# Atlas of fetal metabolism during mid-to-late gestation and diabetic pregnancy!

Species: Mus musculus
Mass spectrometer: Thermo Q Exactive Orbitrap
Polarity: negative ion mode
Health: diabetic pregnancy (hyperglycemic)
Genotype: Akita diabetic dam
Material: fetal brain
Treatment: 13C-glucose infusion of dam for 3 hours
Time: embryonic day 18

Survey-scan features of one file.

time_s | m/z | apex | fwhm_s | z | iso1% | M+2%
1371 | 325.1835 | 2.5e5 | 23 | 1 | 20 | 5
1371 | 154.9460 | 1.6e5 | 26 | - | - | -
1371 | 272.8827 | 6.8e4 | 20 | - | - | -
1371 | 339.1989 | 6.3e4 | 23 | 1 | 25 | -
1371 | 195.9048 | 6.0e4 | 20 | - | - | -
1371 | 235.1206 | 5.7e4 | 20 | - | - | -
1371 | 117.9273 | 3.7e4 | 20 | - | - | -
1371 | 292.1913 | 3.7e4 | 20 | - | - | -
1371 | 207.0110 | 2.9e4 | 20 | - | - | -
1371 | 361.2592 | 2.0e4 | 23 | - | - | -
1371 | 192.9104 | 2.0e4 | 20 | - | - | -
1371 | 299.2586 | 1.9e4 | 20 | - | - | -
1371 | 311.2948 | 1.6e4 | 33 | - | - | -
1371 | 436.8256 | 1.5e4 | 33 | - | - | -
1371 | 520.8076 | 1.5e4 | 23 | - | - | -
1371 | 272.9215 | 1.4e4 | 47 | - | - | -
1371 | 172.8962 | 1.3e4 | 16 | - | - | -
1375 | 406.9014 | 1.9e5 | 26 | 1 | 19 | 12
1375 | 232.9239 | 1.6e5 | 26 | - | - | -
1375 | 173.9563 | 1.3e5 | 26 | 1 | 16 | -
1375 | 297.1523 | 1.1e5 | 20 | 1 | 17 | -
1375 | 174.9535 | 8.7e4 | 26 | - | - | -
1375 | 392.8625 | 5.4e4 | 26 | 1 | 20 | -
1375 | 134.9717 | 4.7e4 | 61 | - | - | -
1375 | 194.9390 | 4.7e4 | 33 | - | - | -
1375 | 414.8441 | 4.7e4 | 27 | - | - | -
1375 | 318.9038 | 3.1e4 | 23 | - | - | -
1375 | 233.9235 | 2.8e4 | 23 | - | - | -
1375 | 221.1538 | 2.6e4 | 20 | - | - | -
1375 | 264.1599 | 2.4e4 | 26 | - | - | -
1375 | 316.9066 | 2.4e4 | 13 | - | - | -
1375 | 94.9683 | 2.1e4 | 78 | - | - | -
1375 | 210.9307 | 2.0e4 | 26 | - | - | -
1375 | 292.8908 | 1.7e4 | 23 | - | - | -
1375 | 94.9759 | 1.7e4 | 64 | - | - | -
1375 | 148.9512 | 1.7e4 | 20 | - | - | -
1375 | 234.9208 | 1.6e4 | 23 | - | - | -
1375 | 388.8910 | 1.6e4 | 37 | - | - | -
1375 | 155.9456 | 1.6e4 | 26 | - | - | -
1375 | 276.1962 | 1.6e4 | 16 | - | - | -
1378 | 76.9686 | 1.4e5 | 213 | - | - | -
1378 | 490.8728 | 1.2e5 | 20 | 1 | 15 | 86
1378 | 182.9349 | 1.1e5 | 23 | - | - | -
1378 | 189.1305 | 6.7e4 | 23 | - | - | -
1378 | 488.8758 | 6.0e4 | 20 | - | - | -
1378 | 485.1328 | 4.6e4 | 16 | 1 | 24 | -
1378 | 499.1482 | 3.9e4 | 20 | - | - | -
1378 | 208.9337 | 3.8e4 | 26 | - | - | -
1378 | 494.8670 | 3.7e4 | 20 | - | - | -
1378 | 184.9315 | 3.3e4 | 23 | - | - | -
1378 | 484.8784 | 3.3e4 | 34 | 1 | 22 | -
1378 | 310.9015 | 3.2e4 | 23 | - | - | -
1378 | 248.1649 | 1.8e4 | 20 | - | - | -
1378 | 471.1170 | 1.7e4 | 16 | - | - | -
1378 | 156.9538 | 1.6e4 | 40 | - | - | -
1378 | 428.8723 | 1.4e4 | 13 | - | - | -
1381 | 182.8967 | 1.2e5 | 61 | - | - | -
1381 | 235.1808 | 9.5e4 | 23 | 1 | 15 | -
1381 | 235.9527 | 6.5e4 | 40 | - | - | -
1381 | 226.1803 | 3.5e4 | 37 | - | - | -
1381 | 247.1809 | 3.4e4 | 20 | - | - | -
1381 | 182.9960 | 3.0e4 | 163 | - | - | -
1381 | 184.9513 | 2.8e4 | 181 | - | - | -
1381 | 160.0754 | 2.2e4 | 20 | - | - | -
1381 | 105.9345 | 2.2e4 | 37 | - | - | -
1381 | 398.8718 | 2.0e4 | 76 | - | - | -
1381 | 195.1017 | 1.9e4 | 23 | - | - | -
1381 | 133.0644 | 1.9e4 | 23 | - | - | -
1381 | 236.1649 | 1.6e4 | 20 | - | - | -
1381 | 313.9303 | 1.6e4 | 40 | - | - | -
1381 | 420.8533 | 1.5e4 | 44 | - | - | -
1381 | 329.2873 | 1.5e4 | 23 | - | - | -
1384 | 95.9787 | 1.5e5 | 217 | - | - | -
1384 | 182.9561 | 8.9e4 | 78 | - | - | -
1384 | 411.0887 | 7.3e4 | 52 | 1 | 21 | -
1384 | 248.9726 | 4.6e4 | 17 | - | - | -
1384 | 94.9544 | 3.7e4 | 37 | - | - | -
1384 | 205.1587 | 3.4e4 | 23 | - | - | -
1384 | 358.8796 | 3.3e4 | 142 | 1 | 28 | -
1384 | 158.9103 | 2.9e4 | 27 | - | - | -
1384 | 123.9007 | 2.7e4 | 41 | - | - | -
1384 | 160.9102 | 2.7e4 | 27 | - | - | -
1384 | 335.9013 | 2.4e4 | 121 | - | - | -
1384 | 233.1902 | 2.3e4 | 24 | - | - | -
1384 | 167.1177 | 2.2e4 | 34 | - | - | -
1384 | 510.8746 | 1.3e4 | 62 | - | - | -
1388 | 191.0185 | 7.9e4 | 48 | 1 | 23 | 24
1388 | 114.9348 | 5.1e4 | 125 | - | - | -
1388 | 343.0625 | 4.9e4 | 48 | - | - | -
1388 | 163.1114 | 2.4e4 | 13 | - | - | -
1391 | 186.5168 | 1.9e4 | 45 | - | - | -
1395 | 120.0440 | 2.7e4 | 31 | - | - | -
1395 | 306.0757 | 1.9e4 | 89 | - | - | -
1398 | 95.0034 | 3.1e4 | 51 | - | - | -
1398 | 94.9759 | 1.8e4 | 28 | - | - | -
1406 | 200.9107 | 1.5e4 | 104 | - | - | -
1406 | 166.0602 | 1.4e4 | 21 | - | - | -
1409 | 336.8976 | 8.5e4 | 168 | 1 | 25 | 17
1409 | 184.9369 | 6.2e4 | 89 | - | - | -
1409 | 184.8951 | 3.1e4 | 94 | - | - | -
1409 | 94.9553 | 2.7e4 | 73 | - | - | -
1409 | 398.0200 | 1.9e4 | 111 | - | - | -
1409 | 140.0104 | 1.9e4 | 104 | - | - | -
1409 | 94.9761 | 1.8e4 | 90 | - | - | -
1409 | 167.0525 | 1.8e4 | 69 | - | - | -
1409 | 182.9261 | 1.8e4 | 60 | - | - | -
1412 | 182.9928 | 6.1e4 | 48 | - | - | -
1412 | 185.0262 | 4.1e4 | 88 | - | - | -
1412 | 186.9323 | 2.6e4 | 104 | - | - | -
1412 | 166.1093 | 2.4e4 | 75 | - | - | -
1412 | 116.9330 | 2.2e4 | 104 | - | - | -
1412 | 166.0300 | 2.0e4 | 130 | - | - | -
1416 | 183.0288 | 1.3e5 | 119 | - | - | -
1416 | 95.0038 | 3.8e4 | 50 | - | - | -
1416 | 139.0056 | 3.5e4 | 138 | - | - | -
1416 | 109.9405 | 1.4e4 | 107 | - | - | -
1420 | 124.0059 | 2.9e4 | 117 | - | - | -
1423 | 182.9901 | 9.1e4 | 90 | - | - | -
1423 | 184.9870 | 3.2e4 | 90 | - | - | -
1423 | 166.0758 | 1.9e4 | 39 | - | - | -
1427 | 182.8988 | 9.6e4 | 18 | - | - | -
1427 | 396.0247 | 4.6e4 | 107 | 1 | 15 | -
1427 | 166.0605 | 1.4e4 | 21 | - | - | -
1431 | 182.9360 | 1.1e5 | 62 | - | - | -
1431 | 182.9872 | 9.9e4 | 50 | - | - | -
1431 | 166.0455 | 1.3e4 | 83 | - | - | -
1434 | 139.9367 | 4.9e4 | 122 | - | - | -
1437 | 183.0266 | 7.7e4 | 22 | - | - | -
1441 | 374.0428 | 1.4e4 | 97 | - | - | -
1441 | 439.8744 | 1.4e4 | 155 | - | - | -
1445 | 182.9460 | 2.6e4 | 163 | - | - | -
1445 | 182.9993 | 2.0e4 | 57 | - | - | -
1448 | 380.9045 | 3.9e4 | 187 | 1 | 35 | -
1448 | 302.9272 | 3.3e4 | 159 | 1 | 26 | -
1448 | 440.8711 | 2.6e4 | 158 | - | - | -
1456 | 379.9081 | 2.2e4 | 148 | - | - | -
1456 | 109.0029 | 2.0e4 | 40 | - | - | -
1463 | 182.8988 | 9.7e4 | 44 | - | - | -
1463 | 184.9515 | 2.9e4 | 83 | - | - | -
1470 | 94.9698 | 2.2e4 | 33 | - | - | -
1470 | 182.9264 | 1.8e4 | 25 | - | - | -
1474 | 182.9905 | 1.1e5 | 62 | - | - | -
1474 | 185.0267 | 4.4e4 | 40 | - | - | -
1474 | 184.9876 | 3.8e4 | 55 | - | - | -
1474 | 166.1091 | 2.8e4 | 126 | - | - | -
1474 | 165.9979 | 1.8e4 | 90 | - | - | -
1474 | 248.5809 | 1.4e4 | 163 | - | - | -
1477 | 182.9296 | 3.3e4 | 69 | - | - | -
1477 | 166.0278 | 1.7e4 | 29 | - | - | -
1477 | 182.9422 | 1.6e4 | 58 | - | - | -
1481 | 79.9555 | 2.4e4 | 148 | - | - | -
1481 | 167.0524 | 1.5e4 | 58 | - | - | -
1485 | 169.0858 | 1.4e4 | 148 | - | - | -
1492 | 182.9551 | 9.1e4 | 369 | - | - | -
1492 | 184.9514 | 3.1e4 | 90 | - | - | -
1496 | 166.0759 | 2.2e4 | 58 | - | - | -
1496 | 193.0496 | 1.7e4 | 229 | - | - | -
1500 | 184.8923 | 4.5e4 | 97 | - | - | -
1500 | 94.9915 | 4.3e4 | 29 | - | - | -
1500 | 184.9889 | 3.0e4 | 29 | - | - | -
1503 | 183.0306 | 8.9e4 | 18 | - | - | -
1503 | 185.0288 | 2.8e4 | 21 | - | - | -
1503 | 165.9957 | 2.7e4 | 115 | - | - | -
1503 | 94.9552 | 2.4e4 | 47 | - | - | -
1503 | 241.9642 | 2.3e4 | 148 | - | - | -
1503 | 95.0045 | 1.8e4 | 26 | - | - | -
1510 | 182.9375 | 9.2e4 | 62 | - | - | -
1510 | 79.9555 | 2.4e4 | 40 | - | - | -
1521 | 182.8962 | 1.4e5 | 90 | - | - | -
1525 | 109.0393 | 2.2e4 | 21 | - | - | -
1532 | 183.0305 | 9.8e4 | 18 | - | - | -
1532 | 167.0522 | 1.7e4 | 25 | - | - | -
1539 | 109.0029 | 1.4e4 | 47 | - | - | -
1543 | 182.9796 | 2.6e4 | 205 | - | - | -
1550 | 182.9877 | 8.0e4 | 32 | - | - | -
1554 | 79.9555 | 2.5e4 | 32 | - | - | -
1557 | 184.9515 | 2.8e4 | 47 | - | - | -
1561 | 184.9677 | 6.0e4 | 18 | - | - | -
1561 | 182.9307 | 3.8e4 | 14 | - | - | -
1561 | 184.9866 | 3.6e4 | 43 | - | - | -
1561 | 166.0759 | 2.5e4 | 46 | - | - | -
1561 | 169.0858 | 1.3e4 | 43 | - | - | -
1579 | 184.9314 | 3.0e4 | 54 | - | - | -
1579 | 166.0604 | 1.7e4 | 90 | - | - | -
1600 | 166.0452 | 1.8e4 | 110 | - | - | -
1603 | 182.9296 | 4.6e4 | 84 | - | - | -
1603 | 166.0776 | 2.4e4 | 35 | - | - | -
1607 | 182.9553 | 1.0e5 | 240 | - | - | -
1607 | 184.9516 | 3.1e4 | 82 | - | - | -
1610 | 94.9547 | 1.8e4 | 77 | - | - | -
1614 | 182.9416 | 1.7e4 | 24 | - | - | -
1617 | 182.9872 | 8.5e4 | 70 | - | - | -
1617 | 79.9555 | 2.8e4 | 85 | - | - | -
1621 | 166.0308 | 1.8e4 | 35 | - | - | -
1628 | 194.9047 | 1.5e4 | 28 | - | - | -
1631 | 166.1087 | 2.7e4 | 31 | - | - | -
1631 | 95.0033 | 1.6e4 | 31 | - | - | -
1649 | 182.9983 | 2.8e4 | 42 | - | - | -
1659 | 183.0296 | 1.1e5 | 28 | - | - | -
1659 | 185.0277 | 3.5e4 | 28 | - | - | -
